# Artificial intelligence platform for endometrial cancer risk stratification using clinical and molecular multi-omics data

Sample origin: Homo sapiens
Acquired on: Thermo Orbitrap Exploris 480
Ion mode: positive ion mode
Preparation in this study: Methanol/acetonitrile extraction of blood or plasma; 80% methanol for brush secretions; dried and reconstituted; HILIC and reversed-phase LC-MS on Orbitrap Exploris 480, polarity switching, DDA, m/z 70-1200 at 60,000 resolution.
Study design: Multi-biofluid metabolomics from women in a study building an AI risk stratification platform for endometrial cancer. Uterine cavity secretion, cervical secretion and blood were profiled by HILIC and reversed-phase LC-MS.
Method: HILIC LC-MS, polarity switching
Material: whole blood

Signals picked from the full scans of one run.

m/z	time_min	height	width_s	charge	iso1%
633.255	4.74	2.8e6	7	1	49
89.035	4.74	2.0e6	8	-	-
423.163	4.74	1.1e6	5	-	-
219.134	4.74	8.9e5	6	-	-
291.084	4.74	7.2e5	6	-	-
175.119	4.74	5.3e5	16	-	-
451.136	4.74	5.1e5	7	1	29
133.099	4.74	4.7e5	7	-	-
114.055	4.75	5.6e5	7	-	-
275.111	4.76	1.5e6	6	1	13
407.189	4.76	8.2e5	5	1	19
467.189	4.76	6.4e5	5	-	-
287.245	4.76	6.0e5	14	-	-
192.040	4.76	5.9e5	9	-	-
158.118	4.77	3.7e6	7	1	8
454.316	4.77	8.8e5	5	1	31
402.233	4.77	4.9e5	5	-	-
202.108	4.80	5.0e5	4	-	-
615.243	4.80	5.0e5	3	-	-
617.260	4.80	4.9e5	5	1	31
599.247	4.80	4.5e5	5	1	39
220.118	4.81	3.4e6	4	1	11
202.119	4.81	1.1e6	7	1	8
296.149	4.81	9.8e5	8	-	-
100.076	4.81	9.2e5	5	-	-
72.081	4.81	7.6e5	9	-	-
188.176	4.81	6.7e5	9	-	-
665.245	4.81	6.1e5	5	1	43
71.060	4.81	5.9e5	7	-	-
490.286	4.81	4.9e5	5	1	23
85.076	4.82	3.4e6	5	1	4
84.081	4.82	2.6e6	2	-	-
242.100	4.82	1.6e6	5	1	11
159.113	4.82	1.1e6	5	-	-
253.109	4.82	7.3e5	3	2	26
255.091	4.82	5.0e5	5	-	-
231.084	4.83	2.5e6	3	-	-
112.087	4.83	6.9e5	5	-	-
263.139	4.83	6.5e5	5	-	-
70.065	4.83	5.4e5	6	-	-
254.108	4.83	5.3e5	3	-	-
247.058	4.83	4.6e5	3	-	-
589.302	4.84	1.7e6	3	1	29
304.300	4.85	4.6e5	7	-	-
247.177	4.86	2.2e6	5	1	9
228.011	4.86	1.6e6	7	-	-
411.050	4.86	1.4e6	7	1	15
243.985	4.86	1.3e6	7	-	-
283.163	4.86	1.2e6	8	-	-
449.005	4.86	9.8e5	7	-	-
433.031	4.86	7.8e5	7	-	-
430.316	4.86	6.7e5	5	1	29
182.058	4.86	6.3e5	9	-	-
859.048	4.86	4.6e5	6	-	-
261.181	4.87	5.6e6	5	1	12
176.092	4.87	4.9e5	6	-	-
259.959	4.87	4.7e5	7	-	-
74.097	4.88	7.0e5	13	-	-
654.027	4.88	5.4e5	6	-	-
464.979	4.88	5.4e5	6	-	-
427.023	4.91	6.5e5	8	-	-
102.091	4.91	5.6e5	8	-	-
80.050	4.93	5.3e5	8	-	-
209.117	4.93	4.8e5	7	-	-
104.102	4.94	1.2e6	5	-	-
247.202	4.94	1.2e6	8	1	21
148.097	4.95	2.0e6	7	-	-
273.122	4.95	1.6e6	9	1	15
221.092	4.97	1.3e6	7	1	15
141.072	4.97	9.5e5	9	-	-
276.181	4.98	9.2e5	7	-	-
178.086	4.98	4.6e5	9	-	-
264.269	5.00	1.5e6	9	1	20
380.256	5.01	1.0e6	11	1	26
204.044	5.01	6.7e5	6	-	-
118.082	5.02	9.4e5	4	-	-
86.060	5.02	6.1e5	7	-	-
135.028	5.02	4.8e5	7	-	-
591.317	5.02	4.8e5	5	1	41
104.053	5.03	4.3e6	3	1	5
104.102	5.03	2.2e6	7	-	-
104.112	5.03	1.0e6	11	-	-
102.055	5.03	8.8e5	7	-	-
378.240	5.03	7.7e5	10	1	21
118.083	5.04	1.5e6	4	-	-
85.028	5.04	1.2e6	3	-	-
71.060	5.05	8.2e5	3	-	-
87.026	5.05	6.6e5	7	-	-
194.022	5.05	4.7e5	7	-	-
104.113	5.06	8.0e5	9	-	-
262.253	5.06	7.8e5	11	1	27
179.005	5.08	1.1e6	7	-	-
98.035	5.08	8.7e5	11	-	-
158.067	5.10	2.9e6	10	-	-
139.050	5.10	1.6e6	5	1	8
85.029	5.10	1.5e6	5	-	-
196.023	5.10	1.3e6	11	-	-
115.062	5.10	8.3e5	12	-	-
159.065	5.10	7.2e5	6	-	-
200.041	5.10	5.7e5	7	-	-
180.049	5.11	2.9e6	11	1	4
664.369	5.12	6.7e5	5	1	36
408.085	5.12	5.4e5	5	1	18
306.002	5.14	6.0e5	5	-	-
262.038	5.15	1.8e6	5	1	10
216.033	5.16	5.2e5	5	-	-
321.976	5.16	4.5e5	5	-	-
302.196	5.17	8.7e5	5	1	17
821.887	5.18	3.1e6	6	1	21
171.076	5.18	2.0e6	9	1	7
859.843	5.18	2.0e6	3	1	19
601.265	5.18	1.9e6	5	1	37
277.090	5.18	1.4e6	4	1	10
160.037	5.18	1.0e6	3	-	-
620.400	5.18	8.7e5	5	1	36
261.049	5.18	8.0e5	5	1	11
287.245	5.18	7.0e5	47	-	-
418.143	5.18	5.4e5	7	1	24
185.960	5.18	4.8e5	3	-	-
299.139	5.20	3.1e6	11	1	17
246.095	5.20	1.6e6	6	1	12
843.869	5.20	1.6e6	6	1	23
150.077	5.20	1.4e6	7	-	-
245.075	5.20	1.4e6	5	-	-
169.986	5.20	1.2e6	3	-	-
623.248	5.20	6.4e5	5	-	-
299.122	5.20	5.5e5	4	-	-
122.081	5.21	2.5e6	7	1	6
260.150	5.21	2.4e6	6	1	17
72.064	5.21	6.4e5	11	-	-
220.108	5.21	4.9e5	11	-	-
300.133	5.21	4.5e5	5	-	-
640.369	5.22	2.6e6	5	1	31
130.086	5.22	1.9e6	4	-	-
188.176	5.22	8.4e5	26	-	-
88.039	5.22	6.8e5	16	-	-
539.022	5.22	5.3e5	12	-	-
73.028	5.23	1.4e6	4	-	-
638.354	5.23	9.4e5	5	1	42
424.079	5.23	8.8e5	3	-	-
256.093	5.23	6.0e5	5	-	-
786.599	5.23	5.1e5	13	-	-
126.016	5.23	4.8e5	5	-	-
157.080	5.23	4.6e5	15	-	-
110.071	5.24	1.8e6	7	-	-
618.385	5.24	1.5e6	6	1	41
751.095	5.24	1.3e6	7	1	40
104.104	5.24	1.0e6	7	-	-
130.050	5.24	8.0e5	6	-	-
195.088	5.24	5.4e5	9	-	-
242.161	5.24	5.0e5	9	-	-
212.103	5.25	4.2e6	7	1	13
197.053	5.25	3.7e6	5	1	8
366.095	5.25	3.6e6	5	1	23
206.102	5.25	3.2e6	7	1	10
166.086	5.25	3.0e6	5	-	-
501.066	5.25	1.6e6	7	-	-
292.118	5.25	1.4e6	5	1	16
213.027	5.25	8.5e5	5	-	-
221.092	5.25	7.6e5	6	-	-
159.092	5.25	7.5e5	7	-	-
201.984	5.25	7.1e5	5	-	-
257.054	5.25	6.6e5	4	-	-
86.060	5.25	5.8e5	7	-	-
264.123	5.25	5.5e5	5	-	-
129.066	5.25	5.3e5	6	-	-
170.060	5.25	5.1e5	7	-	-
144.081	5.25	4.8e5	7	-	-
72.081	5.26	4.3e6	3	-	-
108.011	5.26	3.2e6	7	-	-
87.055	5.26	2.5e6	7	-	-
205.097	5.26	2.5e6	8	-	-
146.060	5.26	2.2e6	10	1	14
241.080	5.26	2.1e6	5	-	-
237.087	5.26	1.9e6	9	1	13
251.037	5.26	1.9e6	6	-	-
471.272	5.26	1.2e6	4	-	-
247.039	5.26	1.1e6	5	-	-
876.109	5.26	1.1e6	6	1	39
230.046	5.26	9.2e5	5	-	-
487.246	5.26	8.0e5	5	1	42
162.091	5.26	7.8e5	4	-	-
124.087	5.26	6.9e5	6	-	-
1001.125	5.26	6.8e5	7	1	46
114.055	5.26	6.2e5	5	-	-
682.379	5.26	5.6e5	5	1	47
230.079	5.26	5.5e5	5	-	-
74.024	5.27	2.8e6	3	1	5
389.132	5.27	1.9e6	7	1	24
170.092	5.27	1.5e6	7	-	-
626.080	5.27	1.5e6	7	-	-
349.139	5.27	1.4e6	7	1	22
583.255	5.27	1.3e6	5	-	-
405.106	5.27	1.2e6	8	1	25
95.060	5.27	1.1e6	5	-	-
438.234	5.27	9.1e5	5	1	19
376.051	5.27	7.4e5	7	-	-
127.021	5.27	6.7e5	5	-	-
394.245	5.27	5.9e5	5	-	-
568.244	5.27	5.2e5	5	-	-
